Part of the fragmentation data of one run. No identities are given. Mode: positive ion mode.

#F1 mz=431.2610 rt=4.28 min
[431.259:100] [429.222:7] [125.093:6] [227.129:6] [149.100:5] [371.202:5] [416.235:5] [214.130:4] [415.222:4] [395.278:4] [335.137:4] [322.667:4] [149.058:3] [146.097:3] [277.143:3] [350.183:3] [397.227:3] [412.209:3] [167.106:3] [245.107:3] [245.134:3] [105.059:3] [225.092:3] [261.190:3] [263.081:3] [429.312:3] [139.120:3] [299.169:3] [125.074:3] [236.126:3] [239.130:3] [243.159:3] [411.245:3] [413.230:3] [182.127:3] [183.128:3]

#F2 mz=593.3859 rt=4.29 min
[593.386:100] [591.314:32] [379.223:9] [591.267:8] [590.369:7] [415.231:6] [137.098:6] [590.272:6] [423.203:5] [517.270:5] [211.133:5] [433.219:5] [591.400:4] [576.357:4] [157.084:4] [337.198:4] [477.251:4] [521.267:4] [575.326:4] [403.221:4] [153.090:4] [259.172:4] [537.304:4] [173.080:4] [213.112:4] [309.167:4] [495.258:4] [351.212:3] [183.109:3] [351.180:3] [590.332:3] [227.128:3] [359.188:3] [277.198:3] [401.209:3] [559.352:3]

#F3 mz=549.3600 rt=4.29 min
[549.361:100] [547.297:21] [547.360:9] [335.186:8] [184.074:8] [531.295:7] [433.217:6] [333.166:6] [289.143:5] [309.166:5] [310.154:4] [391.174:4] [127.071:4] [209.113:4] [528.306:4] [434.259:4] [135.083:4] [462.247:4] [365.100:4] [547.213:4] [251.128:3] [511.289:3] [119.089:3] [267.129:3] [405.215:3] [453.255:3] [303.177:3] [373.202:3] [131.091:3] [235.127:3] [277.175:3] [315.158:3] [377.184:3] [428.351:3] [451.277:3] [165.060:3]

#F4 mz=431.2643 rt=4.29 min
[431.262:100] [429.236:9] [245.140:9] [429.187:7] [397.234:7] [411.234:7] [197.134:5] [189.116:5] [222.117:4] [413.230:4] [123.046:4] [395.283:4] [181.119:4] [197.117:4] [242.133:4] [248.108:4] [262.176:4] [399.237:4] [133.081:3] [135.082:3] [213.158:3] [171.116:3] [173.126:3] [227.129:3] [375.216:3] [145.103:3] [343.129:3] [141.089:3] [304.138:3] [151.027:3] [256.123:3] [141.056:3] [231.052:3] [259.111:3] [303.194:3] [396.290:3]

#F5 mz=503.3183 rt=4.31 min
[503.315:100] [501.248:9] [501.285:8] [489.292:7] [487.278:7] [227.127:7] [179.112:6] [99.080:6] [93.071:6] [157.085:5] [143.087:5] [447.285:5] [109.101:5] [207.095:5] [405.228:5] [151.111:5] [137.060:4] [85.035:4] [125.095:4] [239.124:4] [156.100:4] [231.104:4] [145.112:4] [155.106:4] [317.137:4] [375.263:4] [411.172:4] [126.094:4] [213.114:3] [111.120:3] [225.095:3] [172.106:3] [305.206:3] [109.076:3] [219.142:3] [229.103:3]

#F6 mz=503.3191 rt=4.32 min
[503.318:100] [501.278:20] [489.281:11] [125.096:9] [432.284:8] [119.088:7] [239.133:7] [133.106:7] [469.269:7] [487.291:7] [109.099:6] [459.219:6] [300.284:6] [225.128:6] [307.129:5] [465.277:5] [464.288:5] [266.114:5] [359.228:5] [195.144:5] [251.122:5] [265.148:5] [285.167:5] [328.179:5] [99.048:5] [247.127:5] [241.149:4] [445.251:4] [123.078:4] [139.076:4] [241.074:4] [362.121:4] [436.167:4] [99.077:4] [127.119:4] [203.186:4]

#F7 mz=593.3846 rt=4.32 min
[593.385:100] [591.317:55] [591.345:50] [227.130:15] [95.049:12] [590.305:11] [557.299:9] [575.305:9] [373.196:8] [159.117:8] [401.222:8] [387.235:8] [433.220:8] [184.070:7] [423.206:7] [559.297:7] [249.148:7] [573.303:7] [93.069:7] [303.164:7] [386.194:7] [556.319:6] [169.058:6] [537.316:6] [590.348:6] [213.106:6] [531.340:6] [437.190:6] [345.184:6] [513.292:6] [175.146:5] [150.067:5] [377.155:5] [185.118:5] [205.147:5] [243.035:5]

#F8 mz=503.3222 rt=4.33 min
[503.318:100] [501.277:12] [137.098:6] [111.079:5] [245.139:5] [303.125:5] [465.296:4] [469.249:4] [151.073:4] [93.070:4] [189.113:4] [99.043:4] [100.063:4] [279.118:4] [221.115:4] [245.064:4] [123.090:3] [189.163:3] [227.123:3] [211.115:3] [501.184:3] [345.173:3] [273.115:3] [406.472:3] [107.098:3] [315.192:3] [217.196:3] [500.252:3] [317.197:3] [339.169:3] [293.178:3] [333.199:3] [483.298:3] [489.349:3] [501.323:3] [159.107:3]

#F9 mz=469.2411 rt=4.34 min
[469.240:100] [467.229:36] [467.258:34] [99.044:8] [466.286:7] [296.190:6] [451.270:6] [466.240:6] [127.074:6] [165.088:6] [119.087:5] [267.156:5] [433.300:5] [196.104:5] [123.083:5] [451.249:5] [97.099:5] [234.155:5] [93.071:5] [449.261:4] [279.159:4] [183.097:4] [451.329:4] [227.126:4] [435.272:4] [137.097:4] [285.123:4] [207.146:4] [453.250:4] [140.102:4] [329.136:4] [385.708:4] [452.245:4] [167.115:4] [205.122:4] [327.200:4]

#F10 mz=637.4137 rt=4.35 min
[637.411:100] [635.377:84] [634.371:27] [213.114:10] [634.335:9] [99.044:8] [251.126:8] [351.215:8] [293.130:7] [123.117:7] [603.355:7] [193.132:6] [319.182:6] [227.123:6] [335.182:6] [399.232:6] [413.246:6] [567.366:6] [308.158:5] [349.198:5] [435.185:5] [620.326:5] [235.097:5] [275.126:5] [395.187:5] [461.231:5] [599.379:5] [228.130:5] [353.157:5] [353.216:5] [367.112:5] [155.108:5] [591.372:5] [603.241:5] [156.103:5] [309.159:5]

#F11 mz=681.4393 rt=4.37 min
[681.438:100] [679.412:32] [184.072:17] [679.318:14] [661.361:11] [441.201:11] [379.211:10] [435.227:10] [678.396:9] [231.133:9] [245.080:9] [376.206:8] [479.225:8] [365.190:8] [476.187:8] [543.246:8] [661.326:8] [384.077:8] [247.139:7] [333.205:7] [335.188:7] [371.110:7] [100.044:7] [190.128:7] [209.162:7] [281.102:7] [95.040:7] [102.069:7] [154.072:7] [277.122:7] [359.182:7] [493.234:7] [301.677:7] [187.107:7] [258.162:7] [327.198:7]

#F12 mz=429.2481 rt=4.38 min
[227.140:100] [377.265:79] [275.126:73] [181.082:69] [413.215:68] [187.137:63] [189.129:60] [295.126:60] [427.250:57] [99.043:56] [165.101:54] [241.143:54] [209.122:53] [393.261:53] [413.261:53] [133.063:52] [155.105:52] [395.276:52] [111.078:51] [219.101:51] [325.222:51] [427.290:51] [199.123:49] [352.214:49] [223.131:48] [390.232:47] [427.411:47] [85.068:46] [97.068:46] [179.143:46] [193.109:46] [279.154:44] [378.258:44] [312.184:42] [396.288:42] [85.048:41]

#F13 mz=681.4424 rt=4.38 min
[681.440:100] [679.325:26] [678.386:24] [679.398:19] [339.143:12] [189.111:11] [223.098:11] [678.342:11] [463.224:11] [333.165:10] [355.181:9] [626.351:9] [151.110:9] [246.148:9] [449.269:9] [293.204:8] [203.119:8] [250.166:8] [107.085:7] [491.281:7] [207.134:7] [153.091:7] [393.229:7] [662.369:7] [309.182:7] [525.285:7] [366.209:7] [227.061:6] [475.244:6] [677.400:6] [192.033:6] [647.351:6] [95.053:6] [296.126:6] [521.239:6] [121.102:6]

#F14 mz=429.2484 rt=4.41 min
[429.244:100] [275.125:24] [395.291:21] [227.133:21] [107.082:20] [153.095:19] [233.122:19] [427.266:17] [277.141:15] [409.255:15] [427.230:14] [427.210:13] [163.113:13] [207.103:13] [143.104:12] [183.105:12] [133.067:12] [375.249:12] [189.110:11] [271.205:11] [315.125:11] [121.061:11] [220.070:11] [236.206:11] [91.057:11] [203.120:11] [384.115:11] [269.170:10] [271.165:10] [359.258:10] [388.258:10] [152.110:10] [275.196:10] [305.145:10] [395.331:10] [167.108:9]

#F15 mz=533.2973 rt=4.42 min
[531.295:100] [515.283:45] [513.276:43] [359.204:36] [355.216:34] [387.203:29] [517.292:25] [125.092:25] [373.226:25] [245.141:24] [143.070:24] [213.113:22] [530.358:22] [151.111:22] [227.160:20] [341.197:20] [157.100:20] [231.117:20] [477.280:19] [99.043:17] [183.097:17] [351.216:17] [391.207:16] [531.396:16] [356.209:15] [415.228:15] [530.271:15] [187.110:14] [333.213:14] [516.286:14] [214.116:14] [335.181:13] [193.115:13] [374.178:13] [119.083:12] [175.097:12]

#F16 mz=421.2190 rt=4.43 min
[421.217:100] [419.241:41] [233.114:16] [211.095:13] [401.231:5] [419.167:5] [169.126:4] [229.137:4] [385.222:4] [123.041:4] [275.157:4] [260.139:4] [117.075:4] [214.144:3] [385.265:3] [279.117:3] [203.105:3] [235.120:3] [135.117:3] [401.270:3] [187.134:3] [401.177:3] [99.043:3] [175.073:3] [227.100:3] [389.164:3] [415.141:3] [273.170:3] [281.119:3] [334.133:3] [402.262:3] [125.059:3] [191.063:3] [209.115:3] [278.165:3] [416.264:3]

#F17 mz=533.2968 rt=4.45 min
[531.300:100] [515.288:90] [475.264:64] [227.128:53] [373.187:51] [373.231:49] [419.235:47] [97.103:44] [401.216:44] [231.123:43] [213.120:41] [123.082:39] [229.142:36] [369.242:35] [277.136:33] [199.089:33] [387.223:33] [149.095:32] [143.068:32] [397.240:31] [245.139:30] [345.205:30] [393.223:29] [459.265:28] [497.286:28] [461.285:27] [517.330:27] [263.107:26] [323.208:26] [433.258:26] [495.302:26] [189.114:25] [201.121:25] [434.258:25] [516.254:25] [167.110:24]

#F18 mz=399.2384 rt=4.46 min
[399.241:100] [211.136:34] [227.129:33] [189.113:12] [109.099:11] [379.244:11] [397.220:10] [171.111:10] [381.227:9] [121.098:9] [193.127:9] [365.241:9] [380.237:9] [167.106:8] [361.237:8] [165.126:7] [97.105:7] [173.115:7] [153.064:7] [153.094:7] [147.114:6] [133.101:6] [375.213:6] [145.098:6] [225.152:6] [397.692:6] [345.249:5] [111.080:5] [165.068:5] [187.113:5] [341.152:5] [207.133:5] [210.081:5] [285.090:5] [319.194:5] [347.196:5]

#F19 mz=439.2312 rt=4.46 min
[439.229:100] [436.276:16] [437.263:15] [312.132:9] [437.215:9] [294.120:6] [159.108:5] [423.128:5] [151.111:4] [267.155:4] [183.109:4] [325.208:4] [167.128:4] [249.148:4] [405.108:4] [321.002:3] [402.297:3] [141.096:3] [177.129:3] [119.086:3] [131.027:3] [193.096:3] [338.916:3] [285.225:3] [261.193:3] [376.259:3] [419.284:3] [136.037:3] [153.092:3] [236.107:3] [246.143:3] [272.133:3] [121.102:3] [139.111:3] [199.097:3] [207.116:3]

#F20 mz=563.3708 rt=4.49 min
[563.374:100] [561.342:30] [560.287:7] [561.270:5] [251.124:4] [211.135:4] [227.127:4] [560.324:4] [207.097:4] [528.307:4] [163.075:4] [545.357:3] [377.199:3] [357.197:3] [525.280:3] [135.076:3] [307.188:3] [295.164:3] [369.188:3] [170.118:3] [303.049:3] [209.114:2] [403.148:2] [334.205:2] [356.222:2] [509.321:2] [175.099:2] [361.208:2] [449.282:2] [547.339:2] [435.233:2] [449.219:2] [505.317:2] [544.394:2] [185.126:2] [229.151:2]

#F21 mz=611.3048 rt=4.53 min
[611.300:100] [608.405:40] [609.318:30] [609.385:18] [607.410:13] [608.333:10] [305.172:9] [183.105:8] [455.197:8] [171.101:8] [409.225:8] [155.106:7] [437.219:7] [217.146:6] [241.107:6] [251.124:6] [323.177:6] [597.341:6] [227.164:6] [557.349:6] [125.094:6] [559.338:6] [93.074:5] [253.141:5] [393.197:5] [399.217:5] [283.157:5] [310.157:5] [401.252:5] [449.210:5] [492.288:5] [593.345:5] [539.255:5] [359.147:5] [372.176:5] [154.044:5]

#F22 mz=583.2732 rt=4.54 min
[583.269:100] [580.352:24] [581.311:23] [581.349:21] [423.202:11] [117.089:11] [175.131:10] [409.185:9] [410.178:9] [197.076:9] [373.188:9] [143.108:8] [349.256:8] [267.151:8] [305.149:8] [168.110:7] [231.125:7] [267.128:7] [427.172:7] [395.171:7] [581.184:7] [580.279:7] [421.696:6] [563.379:6] [183.136:6] [368.197:6] [183.061:6] [153.089:5] [335.187:5] [341.152:5] [121.110:5] [215.149:5] [354.191:5] [521.255:5] [363.213:5] [531.288:5]

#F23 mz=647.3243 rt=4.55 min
[415.235:100] [611.306:87] [645.352:80] [227.126:68] [629.339:65] [245.139:58] [125.098:53] [135.082:52] [387.238:49] [644.344:48] [335.222:47] [209.131:47] [627.338:47] [441.209:46] [645.291:45] [388.165:43] [411.233:41] [627.287:41] [437.240:40] [119.083:39] [367.180:39] [131.020:38] [412.296:38] [478.231:38] [109.065:36] [401.225:35] [433.241:35] [631.333:33] [630.360:32] [270.123:31] [133.038:30] [461.229:30] [610.847:30] [644.248:29] [183.102:29] [250.223:29]

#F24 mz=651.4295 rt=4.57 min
[651.425:100] [649.357:22] [631.333:9] [227.132:6] [267.126:5] [648.375:5] [461.245:5] [387.249:5] [193.110:4] [189.112:4] [252.146:4] [401.210:4] [359.184:4] [135.077:4] [184.072:4] [225.078:4] [237.148:4] [475.264:4] [205.116:4] [393.194:3] [192.100:3] [311.186:3] [439.158:3] [194.116:3] [283.116:3] [283.154:3] [379.202:3] [399.197:3] [415.229:3] [227.062:3] [391.213:3] [464.233:3] [433.246:3] [443.206:3] [469.308:3] [508.265:3]

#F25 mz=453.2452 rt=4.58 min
[453.243:100] [451.268:37] [227.126:10] [109.063:6] [145.102:6] [419.276:5] [437.285:5] [437.250:5] [135.116:4] [267.122:4] [153.129:4] [351.216:4] [153.049:4] [415.248:4] [366.115:4] [151.074:4] [141.021:3] [223.129:3] [79.056:3] [359.247:3] [111.080:3] [231.181:3] [373.193:3] [235.131:3] [250.184:3] [152.115:3] [197.119:3] [263.170:3] [291.173:3] [375.153:3] [150.097:3] [171.107:3] [201.065:3] [202.050:3] [261.065:3] [342.154:3]

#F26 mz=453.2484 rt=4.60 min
[453.246:100] [451.263:46] [227.127:11] [148.116:5] [121.070:5] [121.104:5] [193.121:5] [98.980:5] [433.220:4] [294.091:4] [85.058:4] [149.095:4] [435.230:4] [100.090:4] [133.102:4] [159.080:4] [275.124:4] [296.131:4] [147.080:4] [207.111:4] [241.155:4] [81.072:4] [165.138:4] [141.094:4] [165.072:4] [172.078:4] [208.100:4] [223.096:4] [245.137:4] [362.075:4] [129.069:4] [151.148:4] [153.091:4] [195.094:4] [251.125:4] [175.111:3]

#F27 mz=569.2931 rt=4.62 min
[569.294:100] [567.319:12] [381.187:10] [567.279:8] [566.379:7] [415.240:6] [227.124:5] [409.210:5] [566.301:4] [189.108:4] [181.088:3] [395.179:3] [515.341:3] [167.110:3] [251.130:3] [537.337:3] [137.090:3] [293.134:3] [387.239:3] [553.327:3] [437.207:3] [83.050:2] [309.173:2] [423.201:2] [382.195:2] [549.364:2] [107.080:2] [221.117:2] [565.352:2] [245.137:2] [209.119:2] [383.224:2] [267.104:2] [275.165:2] [101.070:2] [213.109:2]

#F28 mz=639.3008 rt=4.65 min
[639.300:100] [637.391:25] [437.214:18] [637.340:17] [636.379:15] [209.117:13] [451.192:13] [451.227:10] [243.100:9] [619.304:8] [623.339:7] [225.075:7] [227.123:7] [183.107:6] [191.109:6] [225.114:6] [107.087:6] [143.106:6] [637.270:6] [172.101:5] [381.230:5] [331.133:5] [483.196:5] [621.288:5] [87.036:5] [278.206:5] [246.145:5] [163.108:4] [448.281:4] [636.294:4] [228.152:4] [501.325:4] [635.359:4] [377.190:4] [495.233:4] [563.362:4]

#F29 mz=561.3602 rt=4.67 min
[561.357:100] [559.323:22] [399.203:8] [241.141:6] [125.094:5] [541.301:5] [545.344:5] [355.213:5] [559.244:5] [540.323:4] [227.130:4] [541.340:4] [83.051:4] [209.152:4] [141.094:4] [201.116:4] [415.236:4] [333.205:4] [379.213:4] [319.184:4] [335.220:4] [543.318:4] [109.099:3] [523.362:3] [213.109:3] [223.077:3] [388.228:3] [387.242:3] [413.217:3] [558.324:3] [337.205:3] [385.279:3] [405.281:3] [193.118:3] [275.206:3] [363.178:3]

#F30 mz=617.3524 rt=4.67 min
[331.955:100] [227.125:90] [615.313:88] [540.005:86] [415.229:78] [558.025:77] [189.111:75] [615.345:74] [413.972:72] [393.971:70] [289.943:69] [171.099:67] [429.215:66] [245.935:62] [477.994:58] [247.933:58] [248.916:56] [411.204:54] [332.933:47] [431.237:47] [319.201:46] [269.934:44] [581.303:44] [353.954:40] [329.960:39] [125.098:38] [245.143:38] [397.207:38] [265.949:37] [596.369:34] [274.929:34] [415.973:34] [213.119:33] [561.378:33] [563.284:33] [250.913:31]
